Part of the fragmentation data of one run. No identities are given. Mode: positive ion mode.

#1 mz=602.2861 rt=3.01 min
# Mass|I(rel)
70.0663|149
116.0703|234
167.0843|132
217.1370|1000
218.1382|114
245.1321|591
257.1007|89
263.1417|225
284.1176|73
340.1391|192
360.1884|160
367.1730|62
443.1965|60
580.0513|89

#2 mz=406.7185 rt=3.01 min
# Mass|I(rel)
91.0588|105
109.0377|130
110.1186|144
127.0932|134
136.0767|1000
147.0488|116
149.0807|134
172.0935|108
212.0827|119
229.1549|173
252.0594|108
292.1153|116
307.1355|108
381.1909|116

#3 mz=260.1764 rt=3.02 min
# Mass|I(rel)
120.0861|172
130.0636|145
146.0611|403
147.0736|204
158.0628|317
159.0701|575
162.0564|149
175.0622|1000
176.0678|167
183.0720|176
186.0967|299
188.0757|457
188.1457|158
214.1949|172

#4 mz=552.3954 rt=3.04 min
# Mass|I(rel)
86.0978|61
183.1507|242
211.1463|514
212.1484|58
229.1571|1000
230.1649|55
306.2214|52
324.2336|81
342.2362|62

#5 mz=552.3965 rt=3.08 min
# Mass|I(rel)
70.0670|52
86.0962|31
183.1523|268
211.1484|608
212.1478|114
229.1579|1000
230.1599|113
255.1690|30
306.2198|50
324.2361|64
342.2391|69
421.2755|47

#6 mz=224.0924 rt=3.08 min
# Mass|I(rel)
128.0503|34
152.0480|44
153.0465|40
170.0616|33
171.0565|31
178.0298|33
179.0642|1000
180.0648|124
181.0728|66
196.0868|33
197.0762|70
207.0594|367
208.0599|64

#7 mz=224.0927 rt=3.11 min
# Mass|I(rel)
152.0523|73
153.0482|50
171.0620|35
179.0634|1000
180.0659|183
181.0774|95
182.0867|36
196.0896|45
197.0747|44
207.0601|373
208.0601|63

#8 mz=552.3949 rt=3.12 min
# Mass|I(rel)
126.0557|33
183.1522|377
211.1464|519
212.1480|127
229.1560|1000
230.1583|108
255.1720|44
278.2241|38
296.2417|30
306.2166|69
324.2351|113
342.2465|76
439.2884|92
552.3901|44

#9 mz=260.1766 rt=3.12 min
# Mass|I(rel)
133.0459|241
147.0716|597
158.0633|230
159.0688|670
162.0597|325
172.0720|272
173.0826|178
174.0637|220
175.0635|1000
176.0682|325
186.0942|414
188.0720|456
200.1059|251
258.1572|257

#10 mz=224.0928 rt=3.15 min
# Mass|I(rel)
130.0385|59
149.0258|36
152.0524|213
153.0486|57
170.0606|101
171.0637|87
178.0298|72
179.0639|1000
180.0671|163
181.0769|177
196.0899|55
197.0734|106
207.0583|671
208.0585|126

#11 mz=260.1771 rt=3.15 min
# Mass|I(rel)
111.0969|94
146.0581|96
147.0638|94
159.0702|412
162.0514|219
172.0780|128
175.0650|1000
176.0708|286
184.0835|200
186.0918|417
188.0745|251
189.0801|107
200.1055|131
242.1600|118

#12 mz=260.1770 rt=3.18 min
# Mass|I(rel)
146.0658|216
147.0700|234
158.0681|108
159.0706|560
160.0747|128
172.0931|74
175.0644|1000
176.0687|140
186.0923|271
188.0740|133
189.0731|108
200.1124|80
214.1292|76
258.1421|80

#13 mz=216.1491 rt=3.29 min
# Mass|I(rel)
130.0690|107
145.0610|77
146.0606|74
159.0703|1000
160.0705|286
172.0815|151
173.0846|105
174.0838|67
176.0706|74
183.0740|95
188.0838|56

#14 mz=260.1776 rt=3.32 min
# Mass|I(rel)
116.0483|73
146.0631|189
147.0682|162
158.0668|92
159.0701|283
160.0791|94
172.0824|187
173.0852|113
175.0656|1000
176.0699|221
186.0891|183
188.0724|194
198.0939|95
258.1606|86

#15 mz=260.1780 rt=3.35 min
# Mass|I(rel)
130.0701|90
146.0637|120
147.0684|251
157.0860|78
158.0659|102
159.0706|534
160.0767|125
162.0599|117
175.0670|1000
186.0919|217
188.0728|196
189.0777|70
204.1012|76
258.1535|83

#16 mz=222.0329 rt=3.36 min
# Mass|I(rel)
95.0545|46
109.0771|60
119.0468|44
132.0475|46
143.0335|53
144.0721|51
152.0518|143
176.0168|330
177.0167|60
179.0611|1000
197.0716|59
205.0150|165
206.0300|62
207.0575|234

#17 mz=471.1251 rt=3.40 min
# Mass|I(rel)
199.0427|36
207.0596|53
219.0153|35
228.1546|43
231.0617|46
244.1689|158
247.0491|1000
248.0495|115
253.0554|48
260.1669|50
276.1554|38
283.1259|45
286.0937|38
341.1581|60

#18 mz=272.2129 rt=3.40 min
# Mass|I(rel)
157.0755|259
159.0713|1000
160.0729|252
169.0873|280
172.0758|504
173.0806|626
175.0676|288
184.0793|575
185.0855|539
186.0911|295
205.1678|273
214.1284|259
231.1392|288
270.1867|784

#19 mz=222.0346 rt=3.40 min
# Mass|I(rel)
93.0579|32
134.0914|34
152.0550|66
153.0490|61
170.0667|59
171.0381|33
179.0633|1000
197.0714|104
207.0572|708

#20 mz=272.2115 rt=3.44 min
# Mass|I(rel)
120.0506|177
146.0603|287
159.0689|1000
171.0740|226
172.0778|268
173.0821|207
175.0651|945
179.0684|232
184.0758|335
185.0865|616
186.0835|384
243.0430|177
256.1628|152
270.1827|659

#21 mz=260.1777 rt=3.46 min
# Mass|I(rel)
146.0611|130
147.0713|288
158.0595|216
159.0708|427
160.0767|78
162.0591|222
172.0809|84
175.0661|1000
176.0671|163
186.0897|327
188.0720|308
198.0932|130
200.1133|92
258.1616|78

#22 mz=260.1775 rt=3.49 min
# Mass|I(rel)
146.0593|178
147.0702|278
159.0712|711
160.0731|103
162.0595|146
172.0828|95
173.0828|79
175.0643|1000
176.0694|211
186.0911|155
188.0740|130
189.0754|93
199.0969|64
258.1579|78

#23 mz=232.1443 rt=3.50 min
# Mass|I(rel)
128.0717|42
130.8492|45
146.0643|105
147.0697|201
159.0710|65
160.0775|41
162.0593|37
172.0787|76
175.0651|1000
176.0688|168
188.0720|136
189.1516|32
190.0819|65
192.1084|55

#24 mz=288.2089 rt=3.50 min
# Mass|I(rel)
120.0367|123
159.0737|748
161.0871|165
172.0754|221
175.0655|309
184.0755|183
185.0855|190
186.0885|302
198.0909|260
199.0969|119
247.1243|119
270.1862|1000
271.1926|175
286.1798|534

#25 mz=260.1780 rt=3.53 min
# Mass|I(rel)
133.0527|55
146.0614|184
147.0694|219
158.0609|67
159.0706|485
162.0560|138
172.0792|125
175.0649|1000
176.0659|68
177.0780|51
186.0908|174
188.0711|280
198.0905|49
258.1491|59

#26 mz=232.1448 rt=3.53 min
# Mass|I(rel)
84.0814|120
130.0628|65
131.0751|71
147.0713|295
148.0699|108
155.0768|111
159.0684|308
174.0582|65
175.0631|1000
176.0637|280
177.0780|83
184.1185|77
188.0781|132
230.1590|77

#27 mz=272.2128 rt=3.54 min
# Mass|I(rel)
130.0701|171
131.0751|106
159.0669|391
172.0777|342
173.0788|270
175.0651|143
184.0777|997
185.0827|224
186.0903|155
197.1408|143
198.0881|205
199.1045|112
261.9794|106
270.1836|1000

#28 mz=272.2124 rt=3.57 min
# Mass|I(rel)
88.9480|51
144.0949|73
147.0633|66
159.0715|1000
160.0745|114
172.0793|139
173.0854|137
175.0646|60
176.0955|67
184.0801|352
185.0861|215
186.0959|82
198.0933|161
270.1901|494

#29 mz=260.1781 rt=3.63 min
# Mass|I(rel)
146.0626|214
147.0710|159
158.0642|90
159.0706|606
160.0726|63
162.0572|170
172.0786|77
175.0634|1000
176.0728|136
183.0681|52
186.0900|166
188.0730|219
198.0891|113
258.1514|122

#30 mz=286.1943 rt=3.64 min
# Mass|I(rel)
159.0690|1000
160.0789|485
162.0568|243
171.0741|233
172.0801|485
175.0680|821
176.0618|204
183.0669|345
184.0801|413
186.0799|253
198.0942|525
199.0878|199
240.1403|233
270.1873|947

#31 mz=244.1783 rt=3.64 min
# Mass|I(rel)
130.0664|152
146.0681|189
147.0712|106
148.0933|106
159.0709|1000
160.0723|111
172.0742|222
173.0815|253
174.0600|240
175.0609|253
176.0737|119
184.0817|280
185.0901|129
242.1557|172

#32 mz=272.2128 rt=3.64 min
# Mass|I(rel)
159.0688|1000
160.0427|78
168.0880|265
172.0782|576
173.0845|192
175.0640|162
183.0737|78
184.0765|881
185.0882|425
186.0887|212
188.0771|100
194.1100|91
198.1099|84
270.1887|897

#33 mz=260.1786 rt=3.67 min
# Mass|I(rel)
146.0616|178
147.0684|207
158.0609|143
159.0696|669
160.0726|64
162.0558|159
172.0780|202
175.0662|1000
176.0722|154
186.0887|197
188.0734|406
189.0823|63
198.0934|113
258.1543|121

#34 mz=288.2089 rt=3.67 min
# Mass|I(rel)
146.0623|186
159.0721|1000
162.0607|309
172.0788|177
175.0674|439
176.0702|168
185.0919|174
186.0649|168
198.1009|195
240.1428|180
270.1881|655
271.1915|189
272.1693|219
286.1851|697

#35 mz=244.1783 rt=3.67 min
# Mass|I(rel)
146.0626|109
158.0667|89
159.0701|1000
160.0779|199
172.0750|233
173.0824|317
174.0547|97
175.0653|127
184.0738|164
185.0845|164
186.0874|221
190.0466|94
198.1001|283
242.1618|112

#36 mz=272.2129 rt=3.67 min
# Mass|I(rel)
128.0572|108
159.0703|1000
160.0765|190
172.0784|706
173.0836|149
174.0883|89
175.0652|84
184.0804|558
185.0856|301
186.0905|203
188.0747|84
198.0932|125
212.0815|74
270.1879|953

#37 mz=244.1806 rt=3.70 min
# Mass|I(rel)
101.0625|51
146.0607|48
158.0623|83
159.0705|1000
160.0731|92
168.0782|68
170.0589|48
172.0788|274
173.0822|59
184.0806|233
185.0888|138
186.0865|102
188.0773|93
242.1566|194

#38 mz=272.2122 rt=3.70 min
# Mass|I(rel)
130.0705|111
159.0697|952
160.0745|175
162.0595|151
168.0875|121
172.0767|663
175.0644|143
184.0785|508
184.1709|89
185.0852|323
186.0915|298
198.0902|97
202.1123|79
270.1873|1000

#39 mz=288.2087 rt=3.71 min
# Mass|I(rel)
158.0636|163
159.0672|532
172.0795|307
173.0956|112
175.0686|424
183.0714|188
184.0761|463
185.0848|179
198.0925|154
226.1218|142
240.1389|144
270.1877|731
272.1735|119
286.1821|1000

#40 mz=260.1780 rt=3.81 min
# Mass|I(rel)
146.0636|100
147.0717|159
158.0628|106
159.0704|1000
160.0740|106
162.0576|319
172.0785|340
175.0645|670
176.0710|113
186.0933|434
188.0716|139
198.0946|84
200.1082|84
258.1551|80

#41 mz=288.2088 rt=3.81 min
# Mass|I(rel)
158.0614|97
159.0701|756
160.0791|141
162.0573|108
172.0756|333
175.0652|188
184.0805|234
185.0842|131
186.0834|101
198.0920|250
212.1117|92
270.1859|1000
271.1896|215
286.1823|550

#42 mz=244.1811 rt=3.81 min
# Mass|I(rel)
93.0582|55
145.0534|59
159.0707|1000
160.0750|169
162.0500|102
172.0777|498
173.0821|109
175.0653|293
184.0749|109
185.0882|104
186.0657|113
188.0704|94
198.0944|56
242.1553|165

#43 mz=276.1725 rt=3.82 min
# Mass|I(rel)
146.0685|122
159.0714|149
173.0864|117
175.0666|744
176.0679|110
186.0909|90
187.0540|110
188.0682|281
202.0946|222
206.0276|102
214.1198|88
217.1021|102
273.2062|93
274.1862|1000

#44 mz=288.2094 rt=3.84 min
# Mass|I(rel)
158.0627|108
159.0703|563
160.0771|111
162.0558|75
172.0767|257
175.0635|252
183.0716|71
184.0783|235
188.0772|129
198.0942|154
199.0960|74
270.1889|1000
271.1895|234
286.1831|296

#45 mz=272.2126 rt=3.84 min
# Mass|I(rel)
130.0631|60
146.0634|56
159.0710|1000
159.1918|55
160.0728|157
172.0782|518
173.0877|107
175.0655|120
184.0781|803
185.0854|342
186.0912|202
187.0954|49
198.0913|62
270.1876|612

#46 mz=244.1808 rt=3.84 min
# Mass|I(rel)
118.0480|37
147.0670|77
158.0599|41
159.0696|1000
160.0745|120
169.0877|47
172.0786|370
173.0843|47
175.0647|310
184.0789|123
185.0814|105
198.0939|71
200.1146|64
242.1559|116

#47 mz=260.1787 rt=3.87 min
# Mass|I(rel)
146.0635|116
147.0705|132
158.0636|104
159.0702|1000
160.0753|76
162.0568|168
172.0791|224
175.0654|979
176.0690|83
184.0780|141
186.0915|262
188.0744|168
198.0939|168
258.1526|89

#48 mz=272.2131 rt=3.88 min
# Mass|I(rel)
159.0704|913
160.0715|135
168.0826|43
172.0797|358
175.0685|109
176.0703|53
183.0651|44
184.0787|597
185.0838|265
186.0889|108
188.0688|54
189.0915|48
198.0939|60
270.1897|1000

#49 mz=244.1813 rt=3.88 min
# Mass|I(rel)
130.0893|80
147.0658|91
159.0706|1000
160.0770|246
168.0779|101
172.0780|404
173.0857|101
175.0629|510
184.0795|248
185.0844|162
186.0667|160
188.0748|65
216.0730|73
242.1542|216

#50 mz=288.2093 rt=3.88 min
# Mass|I(rel)
159.0712|892
160.0786|313
162.0568|310
172.0766|365
175.0648|461
176.0703|228
183.0690|209
184.0800|607
185.0788|228
186.0604|207
188.0795|181
198.0972|343
270.1888|193
286.1838|1000

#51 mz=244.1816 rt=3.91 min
# Mass|I(rel)
146.0603|41
158.0611|72
159.0703|1000
160.0756|160
168.0867|110
170.0613|45
172.0783|331
173.0828|136
175.0671|82
184.0772|758
185.0850|330
186.0870|76
187.0928|41
242.1565|505

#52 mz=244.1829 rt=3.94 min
# Mass|I(rel)
158.0607|41
159.0710|1000
160.0744|106
172.0776|383
173.0836|75
186.0599|52

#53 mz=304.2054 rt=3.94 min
# Mass|I(rel)
131.0168|78
158.0616|91
159.0696|325
160.0772|72
176.0716|93
184.0839|75
186.0608|55
189.0811|179
198.0917|216
212.1092|62
240.1401|70
258.1557|57
286.1814|1000
287.1889|132

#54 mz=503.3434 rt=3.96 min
# Mass|I(rel)
97.0659|47
153.1304|65
171.1382|136
198.0906|63
212.0907|57
221.0290|51
244.1731|1000
245.1705|152
246.1829|47
260.1654|316
261.1726|154
300.1920|59
319.0655|51
437.2029|51

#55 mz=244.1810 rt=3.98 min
# Mass|I(rel)
120.0437|35
159.0701|1000
160.0732|119
172.0805|194
173.0845|102
174.0885|58
175.0615|68
186.0579|208
187.0535|49
188.0720|103
198.0908|67
200.0783|96
202.0848|42
242.1430|47

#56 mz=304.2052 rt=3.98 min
# Mass|I(rel)
158.0630|66
159.0707|155
160.0787|80
162.0590|68
172.0802|68
175.0632|60
176.0717|165
184.0797|83
198.0950|146
199.0992|62
286.1829|1000
287.1847|286
288.1922|66
302.1759|65

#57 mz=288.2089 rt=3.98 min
# Mass|I(rel)
146.0613|218
158.0613|133
159.0694|773
160.0754|233
162.0573|197
172.0783|194
175.0648|555
176.0687|94
183.0709|119
184.0787|349
185.0873|114
186.0850|175
198.0948|350
286.1818|1000

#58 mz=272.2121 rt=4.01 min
# Mass|I(rel)
130.0656|73
146.0607|43
158.0626|84
159.0706|1000
160.0746|168
168.0820|68
172.0777|449
173.0859|148
175.0621|90
184.0780|419
185.0833|307
186.0906|201
198.0954|53
270.1886|874

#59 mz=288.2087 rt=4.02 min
# Mass|I(rel)
147.0695|161
158.0657|161
159.0738|791
160.0760|221
162.0546|206
172.0765|287
174.0572|229
175.0658|1000
184.0762|407
185.0779|181
188.0763|233
198.0932|304
199.0980|263
286.1831|933

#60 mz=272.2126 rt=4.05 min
# Mass|I(rel)
147.0716|71
158.0613|87
159.0697|1000
160.0741|171
172.0791|585
173.0860|120
175.0654|195
183.0647|87
184.0773|713
185.0846|432
186.0921|186
198.0978|120
200.0715|93
270.1874|1000

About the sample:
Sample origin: Pseudomonas aeruginosa
MS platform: microTOF LC
Study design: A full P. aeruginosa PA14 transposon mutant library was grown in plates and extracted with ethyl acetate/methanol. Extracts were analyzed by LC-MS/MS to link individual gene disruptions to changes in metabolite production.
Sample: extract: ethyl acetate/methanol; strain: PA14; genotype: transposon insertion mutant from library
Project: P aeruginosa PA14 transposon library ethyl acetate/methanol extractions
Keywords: proteomics
